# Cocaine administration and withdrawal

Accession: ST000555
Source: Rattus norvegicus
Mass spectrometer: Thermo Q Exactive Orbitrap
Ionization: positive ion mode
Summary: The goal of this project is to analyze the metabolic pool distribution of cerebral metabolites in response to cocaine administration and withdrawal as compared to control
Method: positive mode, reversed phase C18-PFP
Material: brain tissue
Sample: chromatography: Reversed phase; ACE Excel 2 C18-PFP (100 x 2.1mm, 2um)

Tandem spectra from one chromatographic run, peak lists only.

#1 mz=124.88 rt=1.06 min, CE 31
Ion at 97.08, int. 100
Ion at 98.16, int. 2
Ion at 106.19, int. 1
Ion at 107.05, int. 4
Ion at 125.00, int. 3

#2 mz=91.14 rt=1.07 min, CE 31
Ion at 73.07, int. 100

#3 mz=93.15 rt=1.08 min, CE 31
Ion at 57.10, int. 11
Ion at 75.04, int. 100

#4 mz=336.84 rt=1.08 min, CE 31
Ion at 169.16, int. 100

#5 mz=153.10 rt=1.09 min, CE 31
Ion at 102.10, int. 1
Ion at 107.17, int. 34
Ion at 136.04, int. 100

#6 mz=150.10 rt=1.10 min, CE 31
Ion at 102.19, int. 1
Ion at 104.11, int. 31
Ion at 133.10, int. 100

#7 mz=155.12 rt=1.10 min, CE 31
Ion at 102.16, int. 2
Ion at 107.13, int. 8
Ion at 108.11, int. 32
Ion at 109.11, int. 29
Ion at 136.21, int. 8
Ion at 137.07, int. 100
Ion at 138.06, int. 95

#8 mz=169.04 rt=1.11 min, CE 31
Ion at 98.17, int. 1
Ion at 107.21, int. 1
Ion at 123.21, int. 2
Ion at 124.09, int. 3
Ion at 126.09, int. 6
Ion at 141.08, int. 100
Ion at 142.16, int. 8
Ion at 151.04, int. 14
Ion at 152.07, int. 28
Ion at 153.07, int. 3
Ion at 169.11, int. 3

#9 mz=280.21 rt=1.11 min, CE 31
Ion at 262.20, int. 100

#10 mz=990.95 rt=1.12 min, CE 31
Ion at 767.25, int. 28
Ion at 800.07, int. 35
Ion at 818.79, int. 93
Ion at 933.32, int. 100
Ion at 957.35, int. 26
Ion at 968.05, int. 6

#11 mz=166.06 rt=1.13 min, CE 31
Ion at 131.09, int. 2
Ion at 148.97, int. 100

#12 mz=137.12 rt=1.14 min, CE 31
Ion at 63.91, int. 2
Ion at 65.01, int. 8
Ion at 73.17, int. 2
Ion at 85.20, int. 2
Ion at 90.16, int. 3
Ion at 91.15, int. 4
Ion at 93.65, int. 4
Ion at 94.33, int. 4
Ion at 95.09, int. 2
Ion at 100.18, int. 3
Ion at 110.14, int. 12
Ion at 119.06, int. 86
Ion at 121.28, int. 4
Ion at 137.02, int. 100

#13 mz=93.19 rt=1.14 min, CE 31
Ion at 57.11, int. 7
Ion at 75.18, int. 100

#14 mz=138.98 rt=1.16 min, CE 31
Ion at 69.16, int. 2
Ion at 81.17, int. 5
Ion at 83.11, int. 9
Ion at 93.10, int. 5
Ion at 94.09, int. 2
Ion at 95.15, int. 10
Ion at 96.07, int. 3
Ion at 97.25, int. 4
Ion at 101.04, int. 3
Ion at 110.07, int. 8
Ion at 111.15, int. 13
Ion at 120.09, int. 3
Ion at 121.11, int. 100
Ion at 122.16, int. 3

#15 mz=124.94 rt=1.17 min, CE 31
Ion at 57.10, int. 6
Ion at 68.03, int. 18
Ion at 69.22, int. 18
Ion at 79.16, int. 13
Ion at 81.12, int. 21
Ion at 82.17, int. 14
Ion at 83.21, int. 12
Ion at 95.11, int. 5
Ion at 96.05, int. 14
Ion at 97.16, int. 52
Ion at 106.12, int. 21
Ion at 107.07, int. 100
Ion at 108.00, int. 4
Ion at 125.21, int. 13

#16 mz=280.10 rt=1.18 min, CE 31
Ion at 262.12, int. 100

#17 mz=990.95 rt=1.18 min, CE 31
Ion at 289.15, int. 55
Ion at 324.80, int. 84
Ion at 486.73, int. 100
Ion at 492.90, int. 80
Ion at 648.87, int. 55
Ion at 711.03, int. 41
Ion at 810.10, int. 52
Ion at 810.94, int. 17
Ion at 972.65, int. 96

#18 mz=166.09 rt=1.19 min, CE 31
Ion at 131.11, int. 2
Ion at 148.97, int. 100

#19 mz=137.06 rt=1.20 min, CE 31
Ion at 81.20, int. 50
Ion at 90.10, int. 14
Ion at 91.09, int. 12
Ion at 93.03, int. 16
Ion at 94.47, int. 11
Ion at 95.24, int. 54
Ion at 100.20, int. 30
Ion at 101.19, int. 16
Ion at 108.20, int. 8
Ion at 109.17, int. 22
Ion at 110.17, int. 5
Ion at 118.13, int. 15
Ion at 119.11, int. 46
Ion at 137.04, int. 100

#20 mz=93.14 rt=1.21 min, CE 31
Ion at 57.14, int. 8
Ion at 75.14, int. 100

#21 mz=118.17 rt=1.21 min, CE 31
Ion at 72.09, int. 100

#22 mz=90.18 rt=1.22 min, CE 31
Ion at 61.39, int. 31
Ion at 62.17, int. 40
Ion at 72.16, int. 100
Ion at 73.04, int. 2

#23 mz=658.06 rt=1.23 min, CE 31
Ion at 271.83, int. 46
Ion at 328.11, int. 26
Ion at 363.54, int. 20
Ion at 366.33, int. 29
Ion at 464.39, int. 7
Ion at 485.06, int. 42
Ion at 486.45, int. 15
Ion at 511.26, int. 46
Ion at 576.56, int. 23
Ion at 596.42, int. 41
Ion at 608.28, int. 100
Ion at 615.08, int. 21
Ion at 623.46, int. 15
Ion at 638.98, int. 72

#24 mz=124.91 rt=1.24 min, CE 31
Ion at 57.04, int. 6
Ion at 68.15, int. 10
Ion at 69.19, int. 10
Ion at 79.11, int. 6
Ion at 81.16, int. 21
Ion at 82.20, int. 19
Ion at 83.18, int. 6
Ion at 95.24, int. 4
Ion at 96.07, int. 12
Ion at 97.17, int. 28
Ion at 106.05, int. 8
Ion at 107.06, int. 100
Ion at 108.13, int. 5
Ion at 125.15, int. 7

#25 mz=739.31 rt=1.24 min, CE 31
Ion at 257.05, int. 34
Ion at 342.08, int. 21
Ion at 370.52, int. 45
Ion at 485.95, int. 22
Ion at 495.47, int. 12
Ion at 628.00, int. 57
Ion at 648.16, int. 70
Ion at 657.53, int. 100
Ion at 721.22, int. 40

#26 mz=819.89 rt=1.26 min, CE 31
Ion at 355.18, int. 19
Ion at 452.60, int. 37
Ion at 546.17, int. 18
Ion at 566.39, int. 32
Ion at 646.07, int. 21
Ion at 646.77, int. 19
Ion at 648.28, int. 23
Ion at 657.99, int. 56
Ion at 672.21, int. 17
Ion at 698.81, int. 87
Ion at 727.97, int. 100
Ion at 737.95, int. 28
Ion at 739.38, int. 100
Ion at 779.99, int. 43

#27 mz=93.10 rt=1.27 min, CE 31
Ion at 57.11, int. 11
Ion at 75.03, int. 100

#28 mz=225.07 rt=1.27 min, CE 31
Ion at 208.08, int. 100

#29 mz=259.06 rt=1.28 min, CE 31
Ion at 110.08, int. 26
Ion at 127.05, int. 100
Ion at 130.04, int. 54
Ion at 153.15, int. 3
Ion at 168.99, int. 3
Ion at 205.07, int. 3
Ion at 223.17, int. 4
Ion at 241.10, int. 4
Ion at 242.11, int. 8

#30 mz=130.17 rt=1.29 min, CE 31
Ion at 84.07, int. 100
Ion at 85.17, int. 2
Ion at 102.16, int. 2
Ion at 130.13, int. 1
